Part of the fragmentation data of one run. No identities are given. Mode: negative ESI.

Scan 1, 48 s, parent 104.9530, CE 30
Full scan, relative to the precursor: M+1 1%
72.0080: 10000
74.0236: 4246
74.9935: 2164
76.9579: 2834

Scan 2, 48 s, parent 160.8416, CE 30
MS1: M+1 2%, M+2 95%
160.8139: 76
160.8195: 63
160.8417: 10000
160.8696: 69

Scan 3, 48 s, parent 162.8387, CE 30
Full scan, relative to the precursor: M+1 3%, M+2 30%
162.8101: 74
162.8387: 10000
162.8613: 63
162.8668: 57

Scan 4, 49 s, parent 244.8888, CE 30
78.9578: 1033
96.9593: 10000
96.9686: 1262
124.0069: 7021
128.0339: 844
146.0455: 3806
152.9953: 1902
164.8659: 779
186.8559: 4709
191.9869: 812

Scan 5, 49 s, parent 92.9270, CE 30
92.9270: 10000

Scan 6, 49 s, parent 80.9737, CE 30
50.1387: 7367
50.3357: 7101
52.9887: 7418
54.3090: 8703
60.3381: 8684
61.7711: 10000
65.1437: 8544

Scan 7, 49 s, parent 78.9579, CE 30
78.9178: 61
78.9579: 10000

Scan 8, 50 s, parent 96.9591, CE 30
78.9579: 5259
79.9562: 484
96.9591: 10000

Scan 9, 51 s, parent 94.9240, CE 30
51.5910: 158
52.7960: 151
53.1216: 155
56.8033: 142
57.0396: 141
66.6843: 174
94.9241: 10000

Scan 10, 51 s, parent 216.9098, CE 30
78.9579: 748
96.9591: 10000

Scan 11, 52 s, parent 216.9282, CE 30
78.9580: 641
96.9591: 10000

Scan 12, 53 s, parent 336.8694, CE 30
78.9578: 367
96.9591: 10000
216.9084: 1561

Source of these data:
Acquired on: Thermo Q Exactive Orbitrap
Preparation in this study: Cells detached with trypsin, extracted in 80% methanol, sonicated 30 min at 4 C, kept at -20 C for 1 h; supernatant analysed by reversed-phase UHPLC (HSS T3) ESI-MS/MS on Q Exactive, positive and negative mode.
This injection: run type: pooled QC; method: negative mode, reversed phase; chromatography: Reversed phase; Acquity UPLC HSS T3 (150 x 2.1mm,1.8um); material: Cultured cells
Data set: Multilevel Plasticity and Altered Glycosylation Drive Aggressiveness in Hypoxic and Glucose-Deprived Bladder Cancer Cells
